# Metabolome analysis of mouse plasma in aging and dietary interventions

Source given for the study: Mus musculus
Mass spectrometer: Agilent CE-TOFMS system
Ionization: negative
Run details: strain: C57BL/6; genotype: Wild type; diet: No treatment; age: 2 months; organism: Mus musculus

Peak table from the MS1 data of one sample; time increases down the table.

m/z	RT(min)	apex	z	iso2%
65.997	20.41	1.5e3	-	-
92.660	20.41	1.4e3	-	-
121.304	20.42	2.0e3	-	-
61.563	20.42	1.7e3	-	-
61.700	20.42	1.5e3	-	-
62.103	20.42	1.4e3	-	-
92.291	20.43	3.4e3	-	-
121.278	20.43	2.1e3	-	-
92.553	20.43	1.8e3	-	-
682.022	20.43	1.6e3	-	-
144.991	20.44	2.0e3	-	-
61.860	20.44	1.5e3	-	-
122.099	20.47	1.4e3	-	-
59.931	20.48	7.6e3	-	-
60.184	20.48	6.4e3	-	-
58.673	20.48	4.0e3	-	-
294.981	20.48	2.0e3	-	-
94.993	20.48	1.7e3	-	-
60.554	20.49	3.7e3	-	-
118.964	20.49	1.6e3	-	-
120.849	20.50	2.7e3	-	-
123.990	20.50	1.6e3	-	-
58.587	20.51	3.4e3	-	-
118.818	20.52	1.5e3	-	-
58.793	20.53	4.1e3	-	-
77.023	20.53	1.7e3	-	-
150.047	20.53	1.5e3	-	-
60.881	20.54	2.7e3	-	-
194.988	20.54	2.6e3	-	-
118.502	20.54	1.8e3	-	-
682.029	20.54	1.4e3	-	-
61.792	20.55	1.5e3	-	-
61.595	20.57	1.7e3	-	-
61.618	20.57	1.6e3	-	-
124.040	20.57	1.6e3	-	-
121.977	20.57	1.3e3	-	-
118.261	20.60	1.9e3	-	-
120.332	20.61	4.7e3	-	-
58.941	20.61	4.6e3	-	-
61.523	20.61	1.7e3	-	-
124.035	20.62	1.8e3	-	-
120.497	20.63	4.0e3	-	-
61.217	20.63	2.3e3	-	-
144.991	20.63	2.2e3	-	-
60.383	20.65	4.4e3	-	-
121.214	20.65	2.3e3	-	-
120.274	20.67	5.1e3	-	-
94.018	20.67	4.0e3	-	-
118.463	20.67	1.9e3	-	-
89.024	20.69	1.8e3	-	-
118.388	20.69	1.8e3	-	-
59.949	20.70	7.4e3	-	-
118.964	20.70	1.6e3	-	-
60.184	20.71	6.6e3	-	-
92.341	20.71	3.2e3	-	-
123.993	20.71	1.7e3	-	-
199.174	20.72	2.7e3	-	-
118.704	20.73	1.6e3	-	-
92.279	20.74	3.7e3	-	-
58.865	20.78	4.1e3	-	-
121.817	20.78	1.4e3	-	-
60.645	20.79	3.5e3	-	-
121.310	20.79	2.0e3	-	-
61.693	20.79	1.5e3	-	-
61.773	20.79	1.5e3	-	-
61.948	20.79	1.3e3	-	-
60.437	20.80	4.5e3	-	-
118.672	20.80	1.8e3	-	-
121.355	20.80	1.8e3	-	-
124.038	20.80	1.8e3	-	-
65.998	20.80	1.4e3	-	-
58.691	20.81	4.0e3	-	-
61.108	20.82	3.2e3	-	-
92.407	20.82	2.7e3	-	-
121.611	20.82	1.6e3	-	-
61.902	20.82	1.4e3	-	-
60.681	20.83	3.1e3	-	-
118.375	20.83	1.9e3	-	-
60.863	20.84	2.8e3	-	-
72.995	20.84	1.4e3	-	-
59.954	20.86	7.4e3	-	-
342.086	20.86	2.0e3	-	-
118.413	20.86	1.8e3	-	-
94.991	20.86	1.7e3	-	-
58.758	20.87	4.1e3	-	-
121.881	20.87	1.4e3	-	-
58.909	20.88	4.0e3	-	-
150.043	20.88	1.4e3	-	-
58.793	20.89	4.3e3	-	-
60.672	20.89	3.2e3	-	-
60.963	20.90	2.6e3	-	-
121.573	20.90	1.6e3	-	-
118.907	20.91	1.6e3	-	-
58.971	20.92	4.4e3	-	-
60.460	20.92	4.2e3	-	-
58.900	20.92	4.0e3	-	-
121.829	20.92	1.4e3	-	-
120.868	20.93	2.5e3	-	-
61.185	20.93	2.3e3	-	-
60.727	20.94	3.1e3	-	-
106.025	20.94	1.8e3	-	-
58.669	20.96	3.9e3	-	-
144.995	20.96	2.1e3	-	-
60.206	20.97	6.5e3	-	-
150.047	20.98	1.3e3	-	-
60.953	20.99	2.5e3	-	-
120.984	20.99	2.4e3	-	-
58.856	21.00	4.0e3	-	-
61.454	21.00	1.9e3	-	-
60.184	21.01	6.6e3	-	-
118.400	21.01	2.0e3	-	-
61.751	21.01	1.5e3	-	-
58.829	21.02	4.2e3	-	-
58.914	21.02	3.9e3	-	-
118.362	21.02	1.8e3	-	-
123.993	21.02	1.7e3	-	-
194.984	21.03	2.4e3	-	-
61.838	21.03	1.4e3	-	-
60.645	21.04	3.4e3	-	-
61.819	21.04	1.5e3	-	-
120.408	21.06	4.4e3	-	-
92.269	21.06	3.6e3	-	-
307.118	21.06	3.3e3	1	-
66.002	21.06	1.5e3	-	-
58.776	21.08	4.2e3	-	-
92.481	21.08	2.1e3	-	-
118.933	21.08	1.8e3	-	-
61.331	21.09	2.0e3	-	-
121.374	21.09	2.0e3	-	-
89.021	21.10	1.4e3	-	-
92.357	21.11	3.3e3	-	-
122.036	21.11	2.5e3	-	-
61.208	21.11	2.3e3	-	-
121.701	21.11	1.4e3	-	-
60.672	21.12	3.2e3	-	-
60.469	21.13	4.0e3	-	-
60.365	21.14	4.8e3	-	-
106.021	21.14	1.9e3	-	-
60.184	21.16	6.7e3	-	-
60.945	21.16	2.5e3	-	-
61.427	21.16	1.8e3	-	-
118.603	21.16	1.7e3	-	-
121.470	21.16	1.6e3	-	-
121.804	21.16	1.4e3	-	-
62.066	21.17	1.4e3	-	-
91.034	21.18	1.6e3	-	-
61.746	21.18	1.5e3	-	-
77.023	21.18	1.4e3	-	-
60.166	21.19	7.0e3	-	-
120.702	21.19	3.0e3	-	-
61.582	21.19	1.6e3	-	-
61.646	21.19	1.5e3	-	-
120.236	21.21	5.6e3	-	-
77.999	21.21	3.6e3	-	-
61.263	21.21	2.1e3	-	-
121.457	21.21	1.7e3	-	-
121.713	21.21	1.5e3	-	-
92.218	21.22	4.7e3	-	-
134.047	21.22	2.6e3	-	-
120.887	21.22	2.5e3	-	-
92.425	21.22	2.4e3	-	-
66.001	21.23	1.6e3	-	-
118.312	21.24	2.0e3	-	-
180.087	21.24	1.5e3	-	-
60.532	21.26	3.9e3	-	-
92.336	21.26	3.1e3	-	-
60.346	21.27	5.1e3	-	-
60.863	21.27	2.8e3	-	-
61.500	21.27	1.7e3	-	-
60.238	21.28	5.7e3	-	-
60.681	21.28	3.2e3	-	-
124.035	21.28	1.6e3	-	-
120.172	21.30	7.1e3	-	-
94.016	21.31	4.7e3	-	-
60.184	21.32	6.6e3	-	-
120.842	21.32	2.6e3	-	-
61.185	21.32	2.2e3	-	-
121.457	21.32	1.8e3	-	-
121.252	21.33	2.0e3	-	-
60.826	21.35	2.7e3	-	-
61.089	21.36	3.0e3	-	-
118.451	21.36	1.9e3	-	-
118.927	21.36	1.7e3	-	-
194.988	21.37	2.6e3	-	-
89.027	21.37	1.5e3	-	-
61.317	21.38	1.9e3	-	-
123.993	21.38	1.9e3	-	-
61.563	21.38	1.7e3	-	-
682.019	21.38	1.5e3	-	-
60.437	21.39	4.3e3	-	-
106.021	21.39	1.6e3	-	-
60.301	21.41	5.3e3	-	-
121.489	21.41	1.7e3	-	-
58.735	21.42	4.3e3	-	-
120.498	21.42	3.9e3	-	-
61.395	21.42	1.9e3	-	-
60.573	21.43	3.7e3	-	-
120.702	21.43	3.0e3	-	-
92.470	21.43	2.2e3	-	-
118.217	21.43	1.9e3	-	-
92.626	21.43	1.5e3	-	-
60.917	21.46	2.6e3	-	-
144.995	21.46	2.0e3	-	-
118.053	21.46	1.7e3	-	-
118.767	21.46	1.6e3	-	-
120.172	21.48	7.4e3	-	-
120.274	21.48	5.3e3	-	-
60.822	21.48	2.8e3	-	-
118.514	21.48	1.8e3	-	-
121.483	21.49	1.7e3	-	-
123.994	21.49	1.6e3	-	-
61.354	21.50	2.1e3	-	-
120.997	21.51	2.3e3	-	-
121.361	21.51	2.0e3	-	-
94.991	21.51	2.0e3	-	-
62.090	21.51	1.3e3	-	-
92.397	21.53	2.7e3	-	-
61.180	21.53	2.4e3	-	-
92.548	21.53	1.8e3	-	-
60.636	21.55	3.3e3	-	-
120.453	21.56	4.1e3	-	-
61.490	21.56	2.0e3	-	-
121.998	21.56	1.5e3	-	-
119.988	21.57	6.4e3	-	-
61.245	21.57	2.3e3	-	-
121.432	21.57	1.8e3	-	-
92.649	21.58	1.5e3	-	-
118.274	21.59	1.9e3	-	-
60.288	21.60	5.8e3	-	-
92.229	21.60	4.6e3	-	-
61.363	21.61	1.9e3	-	-
118.641	21.61	1.7e3	-	-
120.517	21.62	3.6e3	-	-
60.564	21.62	3.5e3	-	-
194.984	21.62	2.6e3	-	-
118.970	21.62	1.6e3	-	-
61.792	21.62	1.4e3	-	-
60.202	21.65	6.2e3	-	-
118.047	21.66	1.8e3	-	-
123.993	21.66	1.6e3	-	-
120.312	21.67	5.1e3	-	-
60.364	21.67	4.8e3	-	-
120.421	21.67	4.2e3	-	-
121.534	21.67	1.7e3	-	-
92.341	21.68	3.1e3	-	-
61.208	21.68	2.3e3	-	-
92.554	21.68	1.8e3	-	-
121.149	21.70	2.6e3	-	-
61.163	21.70	2.4e3	-	-
682.023	21.70	1.6e3	-	-
58.606	21.72	3.4e3	-	-
60.808	21.72	2.8e3	-	-
92.190	21.75	4.7e3	-	-
75.980	21.75	2.4e3	-	-
61.299	21.75	2.1e3	-	-
62.121	21.75	1.3e3	-	-
60.265	21.76	5.6e3	-	-
60.428	21.76	4.4e3	-	-
120.753	21.76	2.8e3	-	-
61.153	21.76	2.6e3	-	-
121.374	21.76	1.9e3	-	-
61.245	21.77	2.2e3	-	-
58.673	21.79	3.9e3	-	-
61.185	21.79	2.5e3	-	-
118.015	21.79	1.8e3	-	-
89.024	21.79	1.3e3	-	-
92.621	21.80	1.6e3	-	-
118.717	21.82	1.8e3	-	-
60.559	21.84	3.6e3	-	-
118.615	21.85	1.7e3	-	-
119.898	21.86	7.4e3	-	-
61.090	21.86	2.9e3	-	-
92.682	21.86	1.4e3	-	-
61.322	21.88	2.0e3	-	-
106.021	21.88	1.7e3	-	-
92.660	21.88	1.5e3	-	-
123.993	21.89	1.8e3	-	-
118.806	21.89	1.6e3	-	-
58.593	21.90	3.5e3	-	-
106.025	21.90	1.7e3	-	-
61.618	21.91	1.6e3	-	-
120.172	21.92	6.8e3	-	-
194.984	21.92	2.5e3	-	-
61.163	21.92	2.3e3	-	-
294.981	21.94	2.1e3	-	-
118.684	21.94	1.7e3	-	-
61.495	21.94	1.7e3	-	-
117.933	21.94	1.6e3	-	-
120.230	21.95	5.6e3	-	-
60.917	21.95	2.6e3	-	-
61.336	21.96	1.9e3	-	-
92.162	21.97	5.7e3	-	-
60.572	21.97	3.8e3	-	-
682.022	21.97	1.6e3	-	-
94.996	21.97	1.4e3	-	-
344.977	21.97	1.4e3	-	-
89.027	21.98	1.4e3	-	-
60.491	21.99	4.0e3	-	-
66.000	22.01	1.5e3	-	-
61.691	22.01	1.4e3	-	-
60.252	22.02	5.9e3	-	-
120.983	22.02	2.4e3	-	-
120.172	22.04	7.1e3	-	-
60.505	22.04	3.9e3	-	-
61.317	22.04	2.0e3	-	-
92.520	22.05	2.0e3	-	-
61.595	22.05	1.7e3	-	-
118.767	22.05	1.6e3	-	-
58.838	22.06	4.0e3	-	-
120.843	22.06	2.6e3	-	-
118.388	22.06	1.9e3	-	-
59.950	22.07	7.3e3	-	-
150.048	22.07	1.5e3	-	-
61.929	22.07	1.4e3	-	-
194.983	22.08	2.5e3	-	-
61.783	22.08	1.5e3	-	-
60.718	22.09	3.1e3	-	-
682.031	22.10	1.5e3	-	-
60.736	22.12	3.0e3	-	-
106.025	22.12	1.8e3	-	-
58.905	22.14	3.8e3	-	-
60.867	22.14	2.7e3	-	-
61.819	22.15	1.3e3	-	-
118.236	22.16	1.9e3	-	-
118.970	22.16	1.6e3	-	-
60.184	22.17	6.8e3	-	-
120.204	22.18	6.2e3	-	-
118.527	22.18	1.8e3	-	-
72.996	22.19	1.6e3	-	-
61.568	22.19	1.6e3	-	-
121.637	22.19	1.5e3	-	-
121.842	22.19	1.4e3	-	-
60.238	22.21	5.8e3	-	-
60.690	22.21	3.2e3	-	-
144.995	22.21	2.2e3	-	-
120.510	22.22	3.7e3	-	-
120.804	22.22	2.8e3	-	-
77.023	22.22	1.6e3	-	-
120.172	22.24	7.3e3	-	-
118.009	22.24	1.8e3	-	-
120.753	22.25	2.8e3	-	-
294.981	22.25	1.9e3	-	-
121.432	22.25	1.8e3	-	-
118.571	22.25	1.7e3	-	-
61.090	22.26	3.2e3	-	-
61.117	22.26	2.8e3	-	-
120.893	22.26	2.5e3	-	-
121.188	22.26	2.3e3	-	-
61.399	22.26	2.0e3	-	-
118.793	22.26	1.6e3	-	-
120.242	22.27	5.6e3	-	-
120.447	22.27	4.0e3	-	-
121.739	22.27	1.4e3	-	-
61.856	22.27	1.4e3	-	-
141.014	22.27	1.3e3	-	-
60.627	22.28	3.3e3	-	-
121.354	22.28	1.9e3	-	-
58.954	22.29	4.5e3	-	-
94.996	22.29	1.5e3	-	-
682.025	22.30	1.6e3	-	-
123.993	22.30	1.6e3	-	-
92.336	22.31	3.5e3	-	-
89.025	22.31	1.5e3	-	-
60.532	22.32	4.0e3	-	-
144.991	22.32	2.1e3	-	-
92.313	22.34	3.4e3	-	-
59.954	22.35	7.4e3	-	-
94.989	22.35	1.6e3	-	-
121.701	22.35	1.5e3	-	-
121.650	22.36	1.5e3	-	-
121.919	22.36	1.3e3	-	-
118.009	22.37	1.7e3	-	-
65.998	22.37	1.5e3	-	-
60.495	22.38	3.9e3	-	-
123.990	22.39	1.6e3	-	-
121.759	22.39	1.4e3	-	-
92.291	22.40	3.5e3	-	-
58.571	22.40	3.1e3	-	-
194.983	22.40	2.5e3	-	-
92.190	22.41	4.7e3	-	-
60.220	22.43	6.0e3	-	-
58.820	22.43	4.2e3	-	-
58.847	22.43	4.1e3	-	-
60.772	22.43	2.9e3	-	-
121.201	22.43	2.3e3	-	-
144.995	22.43	2.1e3	-	-
118.242	22.43	2.1e3	-	-
106.021	22.43	1.9e3	-	-
394.977	22.43	1.4e3	-	-
120.173	22.44	7.1e3	-	-
60.184	22.46	6.5e3	-	-
60.536	22.46	3.8e3	-	-
121.688	22.46	1.5e3	-	-
150.043	22.46	1.4e3	-	-
60.908	22.47	2.6e3	-	-
120.920	22.47	2.3e3	-	-
118.330	22.47	2.1e3	-	-
61.408	22.47	1.8e3	-	-
194.989	22.49	2.5e3	-	-
123.993	22.49	1.8e3	-	-
